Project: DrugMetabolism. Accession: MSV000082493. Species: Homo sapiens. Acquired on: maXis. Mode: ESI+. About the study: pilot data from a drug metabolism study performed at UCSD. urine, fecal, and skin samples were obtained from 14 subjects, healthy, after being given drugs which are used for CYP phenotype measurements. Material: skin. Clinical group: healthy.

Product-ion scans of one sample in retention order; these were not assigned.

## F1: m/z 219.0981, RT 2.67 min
mz,intensity
189.085,100
201.089,69
208.058,59
105.030,56
157.064,52
174.061,52
189.047,42
175.072,40
208.080,40
127.973,36
187.073,36
164.054,35
204.072,32
160.048,30
160.988,30
143.047,28
147.114,28
201.065,28
114.099,26
203.110,25
125.091,23
143.120,23

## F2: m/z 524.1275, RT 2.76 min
mz,intensity
126.125,100
505.154,98
524.128,70
507.140,45
491.156,29
457.149,28
443.154,24
506.155,24
459.151,17
393.182,12
508.153,10
458.157,10
127.128,9
521.144,7
267.158,7
522.150,7
181.048,6
479.134,6
261.155,6
318.044,6
321.183,6
366.034,6

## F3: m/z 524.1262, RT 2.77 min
mz,intensity
126.125,100
505.148,49
524.130,39
491.159,38
457.153,29
507.152,24
443.155,22
459.151,21
521.150,13
506.160,12
127.128,10
458.155,9
181.048,9
393.185,8
492.162,8
522.264,6
321.184,6
366.040,6
343.108,6
509.151,6
522.146,6
267.155,6

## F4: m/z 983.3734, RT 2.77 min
mz,intensity
505.154,100
507.151,36
506.157,20
501.211,7
508.154,6

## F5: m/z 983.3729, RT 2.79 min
mz,intensity
505.153,100
507.150,38
506.157,21
501.209,15
508.154,7
502.212,5

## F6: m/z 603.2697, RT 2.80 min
mz,intensity
415.164,100
416.169,21
263.080,11
245.071,11
417.168,5
227.059,5
433.174,4

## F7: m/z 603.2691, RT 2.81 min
mz,intensity
415.165,100
416.166,20
263.081,17
245.072,14
337.100,8
291.119,8
417.177,5
511.175,4
505.152,4

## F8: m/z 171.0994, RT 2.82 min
mz,intensity
97.097,100
125.093,77
83.080,34
107.081,16
171.101,15
101.097,14
79.047,11
153.091,11
83.046,9
143.096,6
96.012,6
155.108,6
84.048,5
87.040,5
112.080,5
127.098,5
156.112,5
137.086,4
149.998,4

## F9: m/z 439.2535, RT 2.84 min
mz,intensity
133.083,100
89.054,96
437.248,58
166.089,55
210.112,44
188.101,43
144.072,41
177.111,38
221.139,16
199.124,15
155.098,13
232.126,13
107.063,11
87.040,10
189.105,10
124.075,9
127.034,9
391.202,8
428.760,8
163.057,8
175.092,8
167.093,7

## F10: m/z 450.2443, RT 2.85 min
mz,intensity
450.244,100
447.741,9
144.073,5
265.133,4
448.733,2
326.147,2
439.251,2
239.144,2
448.233,2
89.039,2
254.144,2
177.109,2
225.109,2
166.088,2
210.115,2
401.743,2
89.054,2
447.224,1
115.071,1
221.080,1
133.082,1
267.146,1

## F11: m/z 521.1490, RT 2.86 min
mz,intensity
521.149,100
126.124,46
457.150,15
170.116,11
458.157,6
503.137,6
265.137,6
283.150,6
127.127,5
459.152,5
307.155,3
519.270,3
267.153,3
505.136,3
473.143,3
504.132,3
211.177,2
310.129,2
518.289,2
181.047,2
308.160,2

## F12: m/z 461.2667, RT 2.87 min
mz,intensity
133.083,100
89.055,91
188.103,83
166.087,68
144.074,45
210.116,40
177.110,38
221.139,32
254.140,27
461.270,22
175.094,21
232.130,18
199.128,18
243.156,17
181.052,16
349.186,14
459.147,12
179.137,11
353.221,10
413.173,10
305.093,10
265.155,10

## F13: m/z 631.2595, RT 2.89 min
mz,intensity
181.047,100
343.099,24
253.139,16
235.134,14
344.100,10
182.054,9
337.106,9
199.056,7
254.146,7
629.287,6
183.054,6
151.073,6
325.087,5
365.138,5
391.188,4
307.091,4
289.168,4

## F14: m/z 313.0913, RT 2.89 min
mz,intensity
149.057,100
151.039,21
209.119,11
311.178,8
275.165,7
165.062,6
223.070,6
311.143,6
152.038,6
279.134,5
311.098,5
153.061,5
296.186,5
275.197,5
153.086,4
297.148,4
293.220,4

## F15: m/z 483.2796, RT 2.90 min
mz,intensity
133.083,100
89.054,93
166.088,66
188.102,64
144.073,57
481.283,48
177.114,45
221.135,40
210.115,36
232.127,28
481.226,21
480.205,20
265.164,18
283.173,17
283.147,17
87.041,16
175.087,16
151.045,15
235.089,15
291.124,14
311.077,13
353.169,13

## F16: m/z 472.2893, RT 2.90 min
mz,intensity
89.056,100
133.084,89
177.109,66
124.078,55
221.136,39
155.096,31
102.066,20
261.114,17
469.228,17
111.070,17
199.127,15
470.247,14
210.122,13
233.077,13
329.105,12
469.271,12
168.107,11
315.116,11
243.149,11
131.063,11
263.126,10
287.019,10

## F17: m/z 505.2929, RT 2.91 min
mz,intensity
126.124,100
133.082,25
89.055,23
166.088,18
457.152,17
144.075,15
188.101,12
177.109,10
210.115,8
127.129,7
487.145,6
459.154,5
232.130,5

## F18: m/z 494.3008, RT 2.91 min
mz,intensity
133.083,100
89.055,67
177.109,47
151.036,40
283.153,39
155.097,33
124.077,31
221.138,23
199.124,20
102.063,17
185.081,17
491.259,15
281.135,12
492.278,11
233.076,10
134.089,9
87.040,9
146.091,9
80.049,9
190.115,9
483.790,6
90.060,6

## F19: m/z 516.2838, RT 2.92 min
mz,intensity
516.282,100
211.168,27
193.157,13
513.775,8
126.124,8
513.273,8
307.150,6
233.078,5
177.111,5
89.053,5
191.139,5
135.114,4
514.285,4
175.146,4
212.173,3
505.295,3
209.150,3
87.041,3
145.047,3
503.139,3
505.793,3
163.059,3

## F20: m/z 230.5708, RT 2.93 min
mz,intensity
105.029,100
215.022,44
197.011,30
179.000,23
150.061,23
149.057,21
163.027,17
207.056,13
160.989,13
225.061,12
181.039,11
145.015,10
106.033,9

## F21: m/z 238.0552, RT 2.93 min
mz,intensity
105.029,100
149.057,76
212.985,27
163.070,13
200.983,12
182.973,10
106.036,7
233.002,5
182.946,4

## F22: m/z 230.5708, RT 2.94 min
mz,intensity
105.029,100
215.022,44
197.011,34
207.054,25
149.057,23
179.001,20
225.062,20
150.060,18
181.038,16
160.987,13
163.025,12
145.014,6
106.033,6
212.099,5

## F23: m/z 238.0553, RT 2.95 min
mz,intensity
105.029,100
149.055,70
163.070,25
212.982,18
137.093,17
221.119,15
200.987,12
229.094,12
182.967,12
106.032,11
111.074,9
127.110,8
192.975,7
193.092,7
158.111,7
202.072,7
139.032,6
194.976,6
150.063,6
175.107,6
145.015,6
153.122,6

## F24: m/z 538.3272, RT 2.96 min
mz,intensity
133.083,100
177.112,76
89.055,74
221.136,50
155.100,37
477.249,31
230.070,23
199.124,19
536.298,19
243.148,18
535.284,15
124.078,15
102.063,13
90.058,10
535.317,9
325.204,9
535.248,8
254.145,8
233.084,8
325.156,8
327.115,8
473.142,8

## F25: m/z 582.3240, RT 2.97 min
mz,intensity
582.321,100
579.315,8
580.316,5
89.054,4
267.157,4
210.114,3
579.833,3
166.089,3
133.084,3
144.075,3
177.110,2
571.832,2
421.160,2
188.107,2
232.130,1
571.333,1
276.155,1
365.131,1
265.145,1
369.224,1
240.123,1
343.100,1

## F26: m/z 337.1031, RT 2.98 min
mz,intensity
337.106,100
335.183,51

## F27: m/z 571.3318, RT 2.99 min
mz,intensity
365.139,100
188.102,40
89.053,35
144.071,29
569.326,26
210.116,25
133.084,22
571.331,19
254.147,19
181.049,16
166.090,16
184.073,15
337.105,14
175.095,14
380.112,13
235.091,13
361.157,11
182.049,11
199.126,11
335.180,11
535.320,10
568.799,10

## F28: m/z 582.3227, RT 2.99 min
mz,intensity
582.323,100
133.083,53
177.110,43
89.055,33
221.137,27
155.096,12
243.151,12
102.062,12
199.122,11
579.311,9
579.823,8
80.049,8
267.161,7
124.078,6
580.340,6
175.095,6
265.150,6
178.114,5
134.086,5
222.144,5
254.143,5
146.090,4

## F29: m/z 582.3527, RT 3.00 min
mz,intensity
177.110,100
133.082,88
89.053,75
221.138,52
337.106,43
199.125,32
579.310,28
144.074,25
243.149,25
323.140,23
268.085,21
267.152,19
111.070,18
124.079,17
579.194,17
166.091,16
276.157,15
210.116,14
269.093,14
327.197,14
270.084,14
357.138,13

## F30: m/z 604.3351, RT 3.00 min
mz,intensity
604.336,100
177.109,15
133.084,13
601.855,8
602.355,6
601.316,6
593.844,5
89.054,5
144.072,4
593.350,4
337.110,4
351.174,4
199.124,3
265.159,3
221.136,3
365.138,3
155.097,2
235.089,2
243.152,2
291.165,2
276.150,2
399.101,2

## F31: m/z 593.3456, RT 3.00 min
mz,intensity
337.107,100
133.082,92
89.055,62
144.072,61
335.180,58
188.103,49
232.126,45
593.338,38
166.086,37
591.311,31
221.138,31
277.105,28
210.111,27
233.072,26
276.154,26
177.108,26
338.115,25
280.152,23
349.186,23
262.138,20
281.154,20
307.167,20

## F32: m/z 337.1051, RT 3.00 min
mz,intensity
337.105,100
335.183,50
335.147,4

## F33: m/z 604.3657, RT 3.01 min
mz,intensity
133.082,100
277.102,95
89.056,94
177.110,69
365.135,30
593.347,29
337.104,26
349.168,26
327.199,24
351.184,24
601.856,21
188.102,20
399.096,20
602.356,20
80.052,19
243.150,19
295.150,19
164.104,18
87.041,17
451.021,17
102.067,16
175.096,16

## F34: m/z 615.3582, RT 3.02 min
mz,intensity
133.084,100
277.101,78
177.111,60
144.076,57
166.087,50
210.116,48
613.355,47
232.127,44
188.102,43
89.055,36
199.124,31
337.106,30
613.302,28
254.142,27
612.297,26
350.190,22
365.186,22
593.340,21
417.135,20
221.137,18
540.012,17
613.226,17

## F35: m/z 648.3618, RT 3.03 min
mz,intensity
648.362,100
337.101,23
645.885,10
133.082,7
645.338,5
335.183,5
637.372,5
646.384,5
254.143,4
305.134,4
338.107,4
391.174,4
89.054,3
277.100,3
166.086,3
144.077,2
393.234,2
232.122,2
308.181,2
375.202,2
365.193,2
426.505,2

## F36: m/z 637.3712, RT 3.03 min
mz,intensity
133.084,100
634.339,53
89.054,48
144.073,45
254.146,39
221.139,36
232.133,31
177.108,30
188.102,27
243.150,20
325.196,18
167.097,18
323.176,17
277.104,17
634.828,17
620.228,16
291.158,16
451.170,16
252.166,15
367.215,15
276.166,15
87.040,14

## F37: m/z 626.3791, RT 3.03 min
mz,intensity
623.030,100
624.032,28
177.111,9
133.083,9
622.031,6
541.010,6
89.058,5
365.134,5
623.346,5
221.136,4

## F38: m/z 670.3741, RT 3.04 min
mz,intensity
670.375,100
667.891,9
166.087,6
668.397,5
133.084,5
667.365,5
659.387,4
221.134,3
155.095,3
587.358,3
353.192,3
177.115,3
367.208,3
337.099,2
397.234,2
191.110,2
179.108,2
257.159,2
352.180,2
580.686,2
363.718,2
457.773,2

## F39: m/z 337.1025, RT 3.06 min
mz,intensity
337.105,100
335.183,15
291.171,1
171.116,1
123.045,1
149.051,1
228.122,1
191.143,1
302.076,1
329.113,1
106.029,1
149.125,1
319.195,1
262.970,1
210.075,1
215.021,1
226.078,1
141.052,1
301.094,1
112.080,1
124.990,1
211.182,1

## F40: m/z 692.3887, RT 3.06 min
mz,intensity
692.386,100
689.910,20
690.405,13
689.386,6
337.112,6
81.027,5
166.093,5
351.219,5
351.179,4
493.315,4
89.053,4
433.192,4
365.139,3
379.209,3
107.046,3
423.193,3
592.892,3
153.089,3
262.147,3
690.235,3
282.159,3
514.730,3

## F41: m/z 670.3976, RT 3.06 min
mz,intensity
133.082,100
89.055,50
667.910,50
177.111,46
667.395,28
349.216,25
668.378,24
131.082,23
137.058,22
151.071,22
200.133,21
659.387,20
668.897,20
93.065,20
521.114,20
584.877,20
667.254,19
667.332,19
283.171,18
287.182,18
325.159,18
276.146,18

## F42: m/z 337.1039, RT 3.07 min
mz,intensity
337.104,100
335.180,11
203.106,2
301.148,1
293.170,1
249.148,1
225.086,1
197.123,1
177.119,1
97.062,1
184.108,1
205.092,1
165.111,1
254.015,1
278.137,1
295.038,1
318.216,1
149.050,1
207.050,1
260.126,1
319.059,1
321.125,1

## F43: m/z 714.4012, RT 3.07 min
mz,intensity
714.400,100
711.922,16
712.408,10
711.369,9
397.243,6
371.104,6
703.901,5
457.164,5
509.188,5
223.140,4
643.386,4
507.322,4
582.841,4
398.201,4
551.334,4
153.092,4
369.226,4
541.309,4
403.168,3
478.793,3
285.175,3
454.277,3

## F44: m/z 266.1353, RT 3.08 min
mz,intensity
219.100,100
151.113,83
196.037,83
228.011,79
121.104,74
145.007,74
235.107,74
167.041,72
165.125,70
207.139,68
106.084,66
223.219,66
257.090,66
100.911,64
177.123,60
184.092,60
160.990,57
169.089,57
256.092,57
202.103,55
172.953,53
159.046,51

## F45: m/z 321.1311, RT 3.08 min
mz,intensity
321.130,100
319.119,14
319.148,7
141.085,3
234.120,3
247.079,3
261.171,2
215.128,2
205.120,2
209.160,2
216.144,2
285.189,2
111.114,2
142.055,2
311.107,2
139.046,2
295.055,2
188.921,2
202.098,2
99.077,1
126.121,1
271.166,1

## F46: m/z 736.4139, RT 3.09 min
mz,intensity
736.413,100
309.163,10
201.131,10
733.406,10
734.439,9
254.141,8
733.918,8
733.952,8
177.115,8
173.138,7
524.218,7
733.271,7
337.109,7
393.226,7
167.078,6
419.248,6
423.197,6
89.055,6
202.038,6
133.079,6
366.212,6
405.059,6

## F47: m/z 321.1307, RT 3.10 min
mz,intensity
321.129,100
123.037,10
319.109,8
265.102,6
145.102,6
205.081,5
172.068,5
219.123,5
247.092,5
303.169,4
311.171,4
319.151,4
220.135,4
247.237,4
319.192,4
223.103,4
290.132,3
299.132,3
238.102,3
302.202,3
242.115,3
283.015,3

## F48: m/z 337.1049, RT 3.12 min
mz,intensity
337.105,100
335.180,11
335.152,6
167.106,2
229.112,1
320.150,1
335.111,1
189.094,1
261.152,1
257.158,1
125.091,1
252.082,1
277.134,1
318.215,1
225.095,1
201.128,1
284.155,1
250.117,1
289.067,1
328.124,1
149.060,1
166.977,1

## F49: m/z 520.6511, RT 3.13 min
mz,intensity
133.082,100
177.110,52
457.151,45
89.056,34
126.125,34
459.139,30
102.061,29
503.141,25
166.087,19
303.140,17
291.172,16
234.081,15
167.065,14
233.082,14
249.150,14
153.095,14
253.133,14
503.337,14
255.138,13
458.155,13
284.140,13
351.142,13

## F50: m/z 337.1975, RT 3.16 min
mz,intensity
337.198,100
335.184,22
335.221,5
276.122,2
149.092,2
245.127,1
265.138,1
332.157,1
235.131,1
257.091,1
145.093,1
299.199,1
93.059,1
195.067,1
260.155,1
301.103,1
163.107,1
161.100,1
304.078,1
91.047,1
219.065,1
222.087,1

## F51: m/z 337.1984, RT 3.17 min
mz,intensity
337.197,100
335.184,24
95.045,2
207.137,2
176.064,2
291.166,2
335.105,2
317.205,2
105.027,2
198.144,1
223.108,1
277.091,1
311.199,1
126.126,1

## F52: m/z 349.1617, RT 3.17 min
mz,intensity
349.162,100
347.186,9
347.144,3
193.131,3
192.099,2
221.052,2
127.071,2
315.188,2
207.098,2
313.256,2
222.094,2
333.209,2
133.102,2
171.049,2
347.103,2
184.050,2
219.142,2
305.170,1
176.065,1
292.114,1
288.159,1
289.198,1

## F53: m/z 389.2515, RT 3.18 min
mz,intensity
389.251,100
387.198,8
333.161,8
387.137,7
203.138,6
125.092,6
189.127,6
387.260,5
283.021,5
336.260,5
285.068,4
343.180,4
157.116,4
219.111,4
235.095,4
201.108,4
215.072,4
306.127,4
277.104,4
317.201,4
387.307,4
282.180,4

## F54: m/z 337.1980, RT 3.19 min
mz,intensity
337.199,100
335.185,13
335.147,4
205.120,3
165.089,3
123.110,2
181.089,2
161.097,2
320.181,2
159.117,2
289.184,2
320.223,2
132.058,2
171.116,2
141.095,2
322.209,2
143.120,2
146.092,2
189.126,2
301.112,2
128.075,2
209.065,2

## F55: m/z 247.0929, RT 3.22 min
mz,intensity
229.143,100
189.089,58
161.020,55
166.091,55
196.119,48
141.093,44
173.010,44
212.139,43
191.035,42
197.096,38
155.108,36
220.084,36
235.110,36
152.018,34
206.987,32
133.019,31
131.970,30
165.083,27
180.786,27
177.055,26
245.129,25
223.131,23

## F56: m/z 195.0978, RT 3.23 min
mz,intensity
195.099,100
177.123,13
124.027,9
159.106,9
164.064,8
190.998,8
176.109,7
85.062,6
135.115,4

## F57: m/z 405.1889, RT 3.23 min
mz,intensity
405.187,100
233.078,34
227.127,15
387.179,12
125.092,11
403.245,11
149.059,10
369.193,9
385.218,8
234.082,8
391.167,8
245.141,7
387.209,7
403.177,7
199.097,7
175.101,6
217.105,6
225.173,6
386.189,6
243.145,6
319.177,6
261.135,5

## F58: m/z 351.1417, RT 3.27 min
mz,intensity
351.146,100
291.120,38
349.201,24
349.158,20
296.254,9
234.119,8
187.112,8
209.073,6
288.151,6
117.088,6
332.222,5
293.173,5
254.122,5
292.120,5
306.089,5
193.122,5
205.125,5
336.180,5
210.079,5
283.117,5
139.074,5
149.059,5

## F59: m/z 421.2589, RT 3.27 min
mz,intensity
421.254,100
419.242,73
419.204,42
123.037,10
419.284,8
205.086,8
351.215,8
377.168,8
360.425,7
283.034,6
149.057,6
207.097,6
335.181,6
338.899,6
232.085,6
373.976,6
117.062,5
401.222,5
215.134,5
227.087,5
228.131,5
291.078,5

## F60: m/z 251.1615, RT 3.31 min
mz,intensity
251.161,100
111.078,8
238.093,6
210.086,6
233.060,5
238.031,4
105.034,4
220.109,4
180.075,4
186.081,4
206.082,4
229.084,4
233.145,4
118.961,3
196.067,3
235.098,3
241.106,3
191.102,3
223.053,3
166.999,3
205.119,3
179.105,3

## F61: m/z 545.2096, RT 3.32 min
mz,intensity
545.210,100
337.107,86
126.126,82
377.184,77
378.186,29
261.104,26
379.185,23
233.079,17
307.154,17
341.216,12
307.199,11
338.104,11
181.088,11
253.148,10
307.112,9
543.293,9
207.135,9
210.161,9
503.307,9
166.090,8
175.078,8
188.107,8

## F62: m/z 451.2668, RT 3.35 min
mz,intensity
451.267,100
449.253,43
335.181,32
449.211,24
393.214,10
261.110,9
239.126,8
377.169,8
307.115,7
178.091,6
163.073,6
448.296,6
448.268,6
227.130,6
183.099,5
333.201,5
394.226,5
351.181,4
225.107,4
436.228,4
395.210,4
433.226,4

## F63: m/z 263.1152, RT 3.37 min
mz,intensity
261.109,100
263.116,29
